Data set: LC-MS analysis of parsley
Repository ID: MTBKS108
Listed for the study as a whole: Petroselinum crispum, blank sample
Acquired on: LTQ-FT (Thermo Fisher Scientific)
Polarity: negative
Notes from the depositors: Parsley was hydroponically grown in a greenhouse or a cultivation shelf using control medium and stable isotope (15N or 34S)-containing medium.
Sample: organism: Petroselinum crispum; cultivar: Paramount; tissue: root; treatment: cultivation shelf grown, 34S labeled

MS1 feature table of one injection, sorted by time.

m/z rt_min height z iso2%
413.1318 12.25 2.7e4 - -
562.1983 12.25 2.2e4 - -
484.6122 12.25 1.9e4 - -
363.1505 12.25 1.6e4 - -
228.0801 12.29 4.6e4 1 -
310.1142 12.29 3.2e4 - -
237.0610 12.29 3.1e4 - -
239.0768 12.29 2.6e4 - -
293.0645 12.29 2.3e4 - -
357.1037 12.29 1.6e4 - -
513.1227 12.29 1.4e4 - -
421.1562 12.32 7.0e4 - -
356.1197 12.32 6.6e4 1 -
281.0349 12.32 6.2e4 - -
518.1690 12.32 3.0e4 - -
461.1509 12.32 2.5e4 - -
489.1223 12.32 2.2e4 - -
219.0456 12.32 1.8e4 - -
343.1246 12.35 5.5e4 - -
255.0719 12.35 4.9e4 - -
614.1533 12.35 4.1e4 - -
307.0434 12.35 3.6e4 - -
690.9168 12.35 3.3e4 - -
688.1700 12.35 2.5e4 - -
443.0874 12.35 2.3e4 - -
437.1511 12.35 2.2e4 - -
181.0702 12.35 2.0e4 - -
345.4607 12.35 1.9e4 - -
502.4857 12.35 1.6e4 - -
446.1876 12.35 1.3e4 - -
677.1181 12.38 6.8e4 1 -
299.0620 12.38 4.6e4 - -
237.0617 12.38 4.6e4 - -
945.2710 12.38 4.5e4 1 -
646.0686 12.38 2.5e4 - -
993.3636 12.38 2.2e4 - -
209.0661 12.38 2.2e4 - -
685.0993 12.38 1.8e4 - -
539.1830 12.38 1.6e4 - -
954.5982 12.38 1.3e4 - -
405.1250 12.40 6.2e4 - -
255.0723 12.40 5.5e4 - -
579.1779 12.40 4.5e4 1 -
614.1848 12.40 3.9e4 - -
447.1355 12.40 3.6e4 - -
711.1838 12.40 3.3e4 - -
690.9543 12.40 3.1e4 - -
1192.3401 12.40 3.1e4 - -
209.0668 12.40 3.1e4 - -
574.1774 12.40 2.9e4 - -
549.1501 12.40 2.8e4 - -
749.2232 12.40 2.1e4 2 -
391.1455 12.40 1.7e4 - -
349.1236 12.40 1.2e4 - -
859.2570 12.44 5.6e4 1 -
636.1996 12.44 4.1e4 - -
977.2935 12.44 3.8e4 2 -
633.1289 12.44 3.8e4 - -
644.1829 12.44 3.8e4 - -
518.8404 12.44 3.6e4 - -
743.2461 12.44 3.2e4 - -
845.0852 12.44 2.9e4 - -
1135.2839 12.44 2.7e4 - -
615.1541 12.44 2.7e4 - -
518.0933 12.44 2.6e4 - -
559.4547 12.44 2.5e4 - -
847.2935 12.44 2.4e4 - -
1181.2931 12.44 1.9e4 - -
1118.8851 12.44 1.7e4 - -
451.0718 12.44 1.7e4 - -
449.9441 12.44 1.6e4 - -
564.7220 12.44 1.5e4 - -
1011.3264 12.44 1.3e4 - -
699.2191 12.47 7.0e4 1 -
519.2148 12.47 6.9e4 - -
562.0762 12.47 6.3e4 - -
516.9768 12.47 6.1e4 - -
1154.3814 12.47 6.1e4 1 -
1137.3001 12.47 5.3e4 - -
1308.4072 12.47 4.7e4 1 79
483.7240 12.47 3.7e4 - -
1053.8353 12.47 3.7e4 - -
269.0515 12.47 3.6e4 - -
1308.9066 12.47 3.6e4 2 -
735.2215 12.47 3.5e4 2 -
839.1729 12.47 3.3e4 - -
518.4667 12.47 2.9e4 - -
632.2046 12.47 2.8e4 - -
562.5157 12.47 2.6e4 - -
480.1739 12.47 2.4e4 - -
896.2672 12.47 2.3e4 - -
519.5896 12.47 2.3e4 2 -
561.6375 12.47 2.3e4 - -
749.2094 12.47 2.3e4 - -
368.5044 12.47 2.3e4 - -
502.4940 12.47 2.1e4 - -
697.2040 12.47 2.1e4 - -
480.8154 12.47 2.1e4 - -
1053.2806 12.47 2.1e4 - -
345.4729 12.47 1.8e4 - -
547.1524 12.47 1.8e4 - -
921.2230 12.47 1.8e4 - -
345.4680 12.47 1.7e4 - -
520.9687 12.47 1.5e4 - -
763.1895 12.47 1.5e4 - -
527.0764 12.47 1.5e4 - -
395.4542 12.47 1.5e4 - -
515.4953 12.47 1.4e4 - -
549.1571 12.50 6.9e4 - -
677.0267 12.50 5.9e4 - -
971.3039 12.50 5.6e4 2 -
614.1672 12.50 5.0e4 - -
552.7528 12.50 4.3e4 - -
481.1369 12.50 4.3e4 - -
943.2557 12.50 3.9e4 - -
1223.3878 12.50 3.9e4 2 -
847.0750 12.50 3.8e4 - -
479.8536 12.50 3.3e4 - -
891.7849 12.50 3.1e4 - -
789.6384 12.50 3.0e4 - -
1143.3688 12.50 2.9e4 - -
450.5073 12.50 2.9e4 - -
613.6958 12.50 2.8e4 - -
1228.3774 12.50 2.6e4 1 -
417.1248 12.50 2.5e4 - -
588.1758 12.50 2.5e4 - -
701.1619 12.50 2.4e4 - -
482.4270 12.50 2.4e4 - -
179.0563 12.50 2.0e4 - -
516.2347 12.50 1.8e4 - -
749.4297 12.50 1.7e4 - -
517.5966 12.50 1.7e4 - -
481.4585 12.50 1.5e4 - -
910.2637 12.50 1.5e4 - -
1203.3913 12.50 1.3e4 - -
244.0672 12.53 6.4e4 - -
1124.1286 12.53 5.3e4 - -
1107.2900 12.53 4.6e4 1 -
690.9266 12.53 4.4e4 - -
165.0407 12.53 4.4e4 - -
610.5717 12.53 4.1e4 - -
552.7431 12.53 3.8e4 - -
1354.0172 12.53 3.3e4 - -
345.4642 12.53 2.9e4 - -
1210.4139 12.53 2.5e4 - -
367.1008 12.53 2.4e4 - -
1129.4208 12.53 2.4e4 - -
179.0556 12.53 2.4e4 - -
368.4996 12.53 2.1e4 - -
848.1641 12.53 2.1e4 - -
317.1089 12.53 2.0e4 - -
325.1459 12.53 1.7e4 - -
425.1891 12.53 1.4e4 - -
667.1940 12.53 1.4e4 - -
276.3748 12.53 1.3e4 - -
1245.4033 12.57 7.5e4 1 -
689.1908 12.57 7.2e4 - -
706.2411 12.57 6.2e4 1 -
976.2854 12.57 3.0e4 - -
1193.3641 12.57 2.6e4 - -
1145.2505 12.57 1.9e4 - -
165.0401 12.60 7.1e4 - -
1183.3877 12.60 4.7e4 - -
679.2159 12.60 4.5e4 - -
1215.3906 12.60 4.0e4 1 -
669.1926 12.60 3.0e4 - -
566.1455 12.60 2.9e4 - -
671.1442 12.60 1.4e4 - -
873.2136 12.60 1.4e4 - -
242.0519 12.63 7.0e4 - -
770.1611 12.63 7.0e4 1 -
1171.2803 12.63 6.4e4 1 -
417.1252 12.63 2.2e4 - -
403.1093 12.63 1.8e4 - -
581.1933 12.66 2.9e4 - -
694.1083 12.66 2.5e4 - -
339.0741 12.69 4.4e4 - -
1011.2431 12.69 1.7e4 1 -
443.0879 12.69 1.6e4 - -
812.1713 12.69 1.6e4 - -
551.1833 12.72 3.5e4 - -
507.0719 12.72 3.2e4 - -
355.1053 12.72 2.4e4 - -
353.0896 12.72 1.5e4 - -
750.2541 12.72 1.2e4 - -
811.2365 12.76 1.8e4 1 -
728.2092 12.76 1.4e4 - -
439.0860 12.79 7.4e4 - -
565.1624 12.79 4.7e4 - -
650.1191 12.79 3.5e4 - -
1009.2267 12.79 2.3e4 - -
519.1571 12.79 1.8e4 - -
608.1088 12.79 1.8e4 - -
376.1097 12.79 1.6e4 - -
951.3057 12.82 5.5e4 - -
958.3380 12.82 4.9e4 - -
521.1728 12.82 4.0e4 - -
783.1883 12.82 3.9e4 - -
487.1784 12.82 3.9e4 - -
829.2954 12.82 3.1e4 - -
434.1154 12.82 2.9e4 - -
551.1703 12.82 2.5e4 - -
1430.4592 12.85 7.6e4 - -
1241.9040 12.85 7.0e4 - -
1070.3421 12.85 6.4e4 2 -
1075.3250 12.85 5.8e4 2 -
904.2658 12.85 5.2e4 - -
1074.3338 12.85 2.5e4 - -
1071.8459 12.85 1.5e4 - -
759.2415 12.89 2.7e4 - -
502.4823 12.89 1.9e4 - -
404.1117 12.92 5.9e4 - -
404.0934 12.92 3.8e4 1 -
614.1676 12.92 3.3e4 - -
402.0891 12.92 2.1e4 - -
404.1178 12.92 2.0e4 - -
404.0878 12.92 1.8e4 - -
404.1216 12.92 1.2e4 - -
404.0838 12.92 1.2e4 - -
962.2570 12.95 5.9e4 - -
959.6918 12.95 5.1e4 - -
614.1403 12.95 4.0e4 - -
690.9053 12.95 3.5e4 - -
552.7276 12.95 2.9e4 - -
341.1035 12.95 1.8e4 - -
527.0769 12.95 1.8e4 - -
729.2969 12.95 1.5e4 - -
746.3222 12.95 1.3e4 - -
405.3184 12.95 1.2e4 - -
750.2105 12.98 6.3e4 - -
519.2146 12.98 6.2e4 - -
562.0762 12.98 6.1e4 - -
562.9551 12.98 6.0e4 - -
747.0968 12.98 5.2e4 - -
1124.1287 12.98 5.1e4 - -
560.3266 12.98 4.2e4 - -
561.2001 12.98 4.1e4 - -
1122.3763 12.98 4.0e4 - -
483.0740 12.98 3.4e4 - -
483.7232 12.98 3.4e4 - -
518.8404 12.98 3.3e4 - -
479.8546 12.98 3.3e4 - -
482.1037 12.98 2.9e4 - -
385.0989 12.98 2.1e4 - -
559.8908 12.98 1.8e4 - -
750.9923 12.98 1.7e4 - -
686.2330 12.98 1.7e4 - -
480.8158 12.98 1.6e4 - -
745.5491 12.98 1.5e4 - -
564.2785 12.98 1.5e4 - -
612.6512 13.02 6.5e4 - -
748.6504 13.02 5.5e4 - -
404.0964 13.02 5.4e4 - -
516.9778 13.02 5.3e4 - -
847.0732 13.02 3.5e4 - -
387.1034 13.02 3.2e4 1 -
683.2094 13.02 3.2e4 - -
697.2050 13.02 3.2e4 - -
480.4950 13.02 2.9e4 - -
751.7769 13.02 2.3e4 - -
482.4267 13.02 2.3e4 - -
729.1780 13.02 2.2e4 - -
505.1414 13.02 2.1e4 - -
789.6368 13.02 2.0e4 - -
520.3403 13.02 1.9e4 - -
516.2365 13.02 1.9e4 - -
519.5892 13.02 1.8e4 - -
517.5971 13.02 1.7e4 - -
844.0939 13.02 1.6e4 - -
683.1903 13.02 1.5e4 - -
448.5422 13.02 1.4e4 - -
729.1371 13.02 1.3e4 3 -
614.7435 13.05 7.1e4 - -
517.7212 13.05 6.4e4 - -
677.0254 13.05 5.2e4 - -
535.1520 13.05 4.5e4 - -
426.1256 13.05 4.1e4 - -
675.7547 13.05 3.7e4 - -
674.4886 13.05 3.4e4 - -
613.6955 13.05 2.7e4 - -
518.4668 13.05 2.4e4 - -
450.5069 13.05 2.4e4 - -
1381.8043 13.05 2.3e4 - -
559.4557 13.05 2.3e4 - -
480.1745 13.05 2.2e4 - -
488.1624 13.05 2.0e4 - -
611.6104 13.05 1.7e4 - -
377.0852 13.05 1.6e4 - -
448.2631 13.05 1.6e4 - -
325.1405 13.05 1.3e4 - -
733.2068 13.08 4.8e4 2 -
1368.4677 13.08 4.4e4 1 -
729.1927 13.08 4.3e4 - -
563.8368 13.08 4.2e4 - -
614.1553 13.08 3.7e4 - -
846.0779 13.08 3.4e4 - -
387.1205 13.08 3.3e4 - -
552.7385 13.08 2.8e4 - -
789.6219 13.08 2.8e4 - -
1105.4570 13.08 2.5e4 - -
845.0846 13.08 2.5e4 - -
560.7629 13.08 2.4e4 - -
377.0861 13.08 2.0e4 - -
502.4950 13.08 2.0e4 - -
729.2805 13.08 1.8e4 - -
731.2141 13.08 1.6e4 - -
451.0714 13.08 1.6e4 - -
729.1641 13.08 1.5e4 - -
728.9853 13.08 1.3e4 - -
732.2123 13.08 1.3e4 - -
964.8359 13.11 7.1e4 - -
967.4287 13.11 5.2e4 - -
690.9249 13.11 4.2e4 - -
729.2609 13.11 3.1e4 - -
1343.9064 13.11 2.9e4 - -
1074.3563 13.11 2.5e4 - -
966.1304 13.11 2.4e4 - -
729.2742 13.11 2.2e4 - -
517.3491 13.11 2.1e4 - -
345.4668 13.11 1.9e4 - -
368.4969 13.11 1.8e4 - -
921.2283 13.11 1.8e4 - -
325.1458 13.11 1.6e4 - -
564.7219 13.11 1.6e4 - -
734.1898 13.11 1.4e4 - -
729.1456 13.11 1.3e4 3 -
387.1265 13.11 1.3e4 - -
727.2149 13.15 7.4e4 1 -
227.0772 13.15 4.9e4 - -
145.8491 13.15 4.0e4 - -
207.0511 13.15 3.9e4 - -
1071.3131 13.15 3.5e4 - -
672.1999 13.15 3.1e4 1 -
552.7447 13.15 2.7e4 - -
225.0617 13.15 2.2e4 - -
757.2263 13.15 1.9e4 - -
368.4997 13.15 1.8e4 - -
843.1056 13.18 7.6e4 - -
729.2543 13.18 5.8e4 1 -
841.1356 13.18 2.6e4 - -
1348.9420 13.18 2.5e4 - -
729.2674 13.18 2.4e4 - -
730.2056 13.18 2.2e4 1 -
729.1810 13.18 2.1e4 - -
729.2876 13.18 1.5e4 - -
1070.3425 13.22 7.6e4 2 -
1241.4017 13.22 4.2e4 2 -
481.1372 13.22 3.9e4 - -
839.1749 13.22 2.8e4 - -
387.1062 13.22 2.7e4 - -
733.2403 13.22 2.6e4 - -
1014.3181 13.22 2.5e4 - -
533.1361 13.22 2.3e4 - -
562.5153 13.22 2.0e4 - -
681.2097 13.22 1.9e4 - -
520.9679 13.22 1.7e4 2 -
450.7889 13.22 1.4e4 - -
516.7304 13.22 1.4e4 - -
954.6020 13.22 1.3e4 - -
904.2658 13.26 5.5e4 2 -
1120.6297 13.26 4.8e4 - -
579.1783 13.26 4.5e4 - -
1127.6498 13.26 4.4e4 - -
1125.8859 13.26 3.5e4 - -
545.2206 13.26 2.5e4 - -
768.2416 13.26 2.1e4 - -
749.4296 13.26 1.9e4 - -
1245.8935 13.26 1.9e4 2 -
390.1223 13.26 1.5e4 - -
368.4882 13.26 1.5e4 - -
515.4976 13.26 1.5e4 - -
729.1517 13.26 1.4e4 - -
957.1387 13.26 1.3e4 - -
209.0665 13.29 7.0e4 - -
1075.3251 13.29 4.4e4 2 -
1354.0158 13.29 2.9e4 - -
1074.3327 13.29 2.9e4 - -
387.1083 13.29 2.8e4 - -
491.1256 13.29 2.2e4 - -
771.2407 13.29 1.8e4 - -
1413.4638 13.29 1.8e4 - -
960.9727 13.29 1.7e4 - -
1074.8324 13.29 1.6e4 - -
773.2207 13.32 4.4e4 1 -
1151.3675 13.32 3.7e4 2 -
615.7949 13.32 3.1e4 - -
671.9706 13.32 2.7e4 - -
1322.9299 13.32 2.4e4 - -
520.0899 13.32 1.5e4 - -
448.5423 13.32 1.5e4 - -
1053.2960 13.32 1.5e4 - -
1007.3324 13.35 6.0e4 1 -
191.0555 13.35 5.3e4 - -
610.5731 13.35 4.0e4 - -
1156.3538 13.35 3.4e4 1 -
1215.3918 13.35 2.6e4 - -
649.2312 13.35 2.5e4 - -
561.6378 13.35 2.2e4 - -
552.1765 13.35 2.0e4 - -
1118.8878 13.35 1.7e4 - -
